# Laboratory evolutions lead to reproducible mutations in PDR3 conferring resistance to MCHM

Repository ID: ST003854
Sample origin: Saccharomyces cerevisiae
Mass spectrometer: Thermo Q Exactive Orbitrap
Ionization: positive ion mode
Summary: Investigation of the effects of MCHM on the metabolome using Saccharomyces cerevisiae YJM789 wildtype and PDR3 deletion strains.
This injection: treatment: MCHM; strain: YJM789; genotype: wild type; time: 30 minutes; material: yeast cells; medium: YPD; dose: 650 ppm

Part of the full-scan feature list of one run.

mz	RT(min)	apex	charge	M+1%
129.128	4.12	6.4e4	-	-
200.201	4.12	5.7e4	-	-
137.133	4.12	4.6e4	-	-
373.186	4.13	3.2e5	-	-
375.238	4.13	7.6e4	-	-
446.254	4.13	7.4e4	-	-
199.170	4.13	7.2e4	-	-
167.107	4.13	6.4e4	-	-
125.097	4.13	5.2e4	-	-
83.084	4.14	1.3e5	-	-
279.159	4.14	8.9e4	-	-
233.079	4.14	8.0e4	-	-
57.071	4.14	5.9e4	-	-
344.244	4.14	5.7e4	-	-
197.154	4.14	5.6e4	-	-
345.155	4.16	9.6e4	-	-
211.133	4.16	8.3e4	-	-
279.094	4.16	6.5e4	-	-
745.364	4.16	5.7e4	-	-
255.196	4.16	4.8e4	-	-
303.144	4.17	1.4e5	-	-
285.133	4.17	1.3e5	-	-
374.189	4.17	5.9e4	-	-
239.164	4.17	5.6e4	-	-
419.316	4.17	5.2e4	-	-
151.112	4.17	5.0e4	-	-
330.191	4.17	4.9e4	-	-
303.290	4.18	6.9e4	-	-
284.295	4.18	6.7e4	-	-
138.092	4.20	6.0e4	-	-
275.258	4.21	1.8e5	-	-
114.074	4.21	9.5e4	-	-
89.072	4.21	9.1e4	-	-
308.280	4.21	6.4e4	-	-
165.091	4.21	5.5e4	-	-
169.123	4.21	5.0e4	-	-
119.086	4.22	6.0e4	-	-
340.261	4.22	5.3e4	-	-
195.161	4.24	2.0e5	-	-
247.177	4.24	8.0e4	-	-
404.228	4.24	6.3e4	-	-
537.536	4.24	5.6e4	-	-
358.223	4.24	5.1e4	-	-
113.035	4.24	5.0e4	-	-
318.228	4.24	4.6e4	-	-
229.166	4.25	3.9e5	-	-
369.226	4.25	5.0e4	-	-
312.239	4.25	4.9e4	-	-
57.070	4.25	4.7e4	-	-
265.112	4.26	1.1e5	-	-
215.151	4.26	6.7e4	-	-
177.135	4.26	6.1e4	-	-
322.186	4.26	5.1e4	-	-
61.049	4.28	1.9e5	-	-
237.149	4.28	5.6e4	-	-
125.060	4.28	4.7e4	-	-
61.039	4.29	2.2e5	-	-
269.176	4.29	6.6e4	-	-
492.281	4.29	6.1e4	-	-
329.195	4.29	4.8e4	-	-
398.239	4.30	5.8e4	-	-
404.337	4.30	4.5e4	-	-
267.160	4.32	6.0e4	-	-
460.290	4.32	5.1e4	-	-
490.301	4.32	4.7e4	-	-
111.081	4.33	6.0e4	-	-
117.066	4.34	5.3e4	-	-
61.039	4.36	2.4e5	-	-
364.197	4.36	5.8e4	-	-
221.186	4.37	1.3e5	-	-
193.145	4.37	8.6e4	-	-
138.103	4.37	8.1e4	-	-
157.097	4.37	5.4e4	-	-
157.046	4.38	6.9e4	-	-
143.082	4.38	5.9e4	-	-
250.094	4.38	5.5e4	-	-
195.088	4.38	5.0e4	-	-
125.060	4.38	4.9e4	-	-
314.269	4.40	4.6e4	-	-
114.103	4.41	6.2e4	-	-
155.093	4.41	5.5e4	-	-
369.226	4.41	5.5e4	-	-
204.123	4.42	1.6e5	-	-
113.084	4.42	5.6e4	-	-
338.218	4.44	5.7e4	-	-
460.290	4.44	5.7e4	-	-
116.082	4.45	5.8e4	-	-
358.223	4.45	5.4e4	-	-
167.107	4.45	4.7e4	-	-
224.186	4.46	5.6e4	-	-
114.074	4.46	5.3e4	-	-
145.097	4.46	5.2e4	-	-
158.041	4.48	7.9e4	-	-
137.046	4.48	7.7e4	-	-
118.082	4.48	7.3e4	-	-
125.108	4.48	7.2e4	-	-
137.108	4.48	6.2e4	-	-
364.270	4.48	6.2e4	-	-
119.086	4.48	5.9e4	-	-
349.184	4.48	5.7e4	-	-
160.134	4.48	5.6e4	-	-
126.128	4.48	5.3e4	-	-
282.191	4.49	6.0e4	-	-
131.163	4.49	5.4e4	-	-
157.046	4.50	6.0e4	-	-
239.164	4.50	5.1e4	-	-
322.186	4.50	4.8e4	-	-
404.337	4.50	4.5e4	-	-
95.025	4.52	4.5e4	-	-
57.070	4.53	6.1e4	-	-
129.086	4.54	6.7e4	-	-
209.139	4.54	6.4e4	-	-
195.088	4.54	6.1e4	-	-
469.393	4.56	5.1e4	-	-
241.144	4.56	5.0e4	-	-
480.280	4.56	4.8e4	-	-
235.119	4.57	6.9e4	-	-
460.290	4.57	6.3e4	-	-
356.192	4.57	5.7e4	-	-
506.296	4.57	5.3e4	-	-
113.084	4.60	7.3e4	-	-
282.191	4.60	6.2e4	-	-
89.060	4.60	5.3e4	-	-
334.338	4.61	6.3e4	-	-
492.317	4.61	5.8e4	-	-
358.368	4.61	5.6e4	-	-
145.979	4.62	6.8e4	-	-
586.380	4.62	6.1e4	-	-
315.179	4.62	5.1e4	-	-
421.317	4.62	5.0e4	-	-
61.048	4.64	1.4e5	-	-
119.061	4.65	6.0e4	-	-
244.227	4.68	5.1e4	-	-
116.144	4.68	4.8e4	-	-
274.874	4.69	7.7e4	-	-
80.994	4.69	7.5e4	-	-
144.976	4.69	4.9e4	-	-
123.092	4.70	6.3e4	-	-
291.253	4.70	4.8e4	-	-
382.244	4.72	6.7e4	-	-
226.180	4.72	5.8e4	-	-
483.408	4.72	5.6e4	-	-
60.046	4.73	6.2e4	-	-
338.317	4.73	5.8e4	-	-
326.342	4.73	5.4e4	-	-
734.468	4.73	5.3e4	-	-
59.050	4.73	5.1e4	-	-
241.144	4.73	5.0e4	-	-
424.254	4.74	5.5e4	-	-
286.202	4.74	5.3e4	-	-
338.218	4.77	6.4e4	-	-
314.269	4.77	5.9e4	-	-
61.034	4.77	5.8e4	-	-
111.081	4.77	5.8e4	-	-
256.264	4.78	7.3e4	-	-
124.040	4.80	5.1e4	-	-
384.347	4.81	7.0e4	-	-
603.467	4.81	6.4e4	-	-
145.097	4.81	6.2e4	-	-
282.299	4.81	5.2e4	-	-
406.353	4.82	7.9e4	-	-
492.281	4.82	6.8e4	-	-
227.128	4.82	6.7e4	-	-
408.223	4.82	6.6e4	-	-
237.149	4.82	5.3e4	-	-
116.144	4.82	5.2e4	-	-
288.181	4.84	7.2e4	-	-
504.317	4.84	6.7e4	-	-
275.278	4.84	6.4e4	-	-
127.051	4.84	4.9e4	-	-
396.333	4.85	6.2e4	-	-
102.132	4.90	9.4e4	-	-
